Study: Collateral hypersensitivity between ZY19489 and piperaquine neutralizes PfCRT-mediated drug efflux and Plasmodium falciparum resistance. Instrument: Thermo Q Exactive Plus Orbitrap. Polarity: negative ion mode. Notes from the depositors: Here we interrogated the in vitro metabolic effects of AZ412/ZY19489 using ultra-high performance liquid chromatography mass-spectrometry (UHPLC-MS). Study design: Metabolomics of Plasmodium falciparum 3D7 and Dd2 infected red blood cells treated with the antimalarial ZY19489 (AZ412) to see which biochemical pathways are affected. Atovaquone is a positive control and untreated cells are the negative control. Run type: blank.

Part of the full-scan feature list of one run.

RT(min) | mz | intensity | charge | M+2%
21.33 | 378.339 | 9.9e4 | - | -
21.33 | 496.376 | 8.9e4 | - | -
21.33 | 405.240 | 7.2e4 | - | -
21.33 | 433.320 | 7.1e4 | - | -
21.33 | 578.516 | 6.7e4 | - | -
21.33 | 457.358 | 6.6e4 | - | -
21.34 | 281.174 | 9.9e4 | - | -
21.34 | 484.402 | 9.4e4 | - | -
21.34 | 459.232 | 7.9e4 | - | -
21.34 | 446.292 | 6.2e4 | - | -
21.34 | 305.195 | 6.1e4 | - | -
21.35 | 330.229 | 2.5e5 | 1 | -
21.35 | 377.258 | 1.7e5 | - | -
21.35 | 320.200 | 7.0e4 | - | -
21.35 | 372.276 | 6.2e4 | - | -
21.35 | 436.319 | 6.1e4 | - | -
21.36 | 341.282 | 1.6e5 | - | -
21.37 | 482.332 | 6.0e4 | - | -
21.38 | 335.191 | 3.2e5 | 1 | -
21.38 | 552.475 | 9.1e4 | - | -
21.38 | 465.407 | 8.9e4 | - | -
21.38 | 457.285 | 7.3e4 | - | -
21.38 | 500.408 | 7.3e4 | - | -
21.38 | 519.382 | 6.5e4 | - | -
21.39 | 323.235 | 5.2e5 | 1 | -
21.39 | 271.228 | 2.5e5 | 1 | -
21.39 | 346.239 | 1.1e5 | - | -
21.39 | 630.524 | 1.0e5 | - | -
21.39 | 448.308 | 1.0e5 | - | -
21.39 | 406.224 | 1.0e5 | - | -
21.39 | 538.423 | 6.5e4 | - | -
21.39 | 556.470 | 5.9e4 | - | -
21.40 | 390.266 | 3.5e5 | 1 | -
21.40 | 452.303 | 2.8e5 | 1 | -
21.40 | 373.264 | 1.3e5 | - | -
21.40 | 330.244 | 8.8e4 | - | -
21.40 | 428.258 | 7.6e4 | - | -
21.40 | 359.212 | 6.2e4 | - | -
21.41 | 380.282 | 1.6e5 | - | -
21.41 | 425.311 | 7.2e4 | - | -
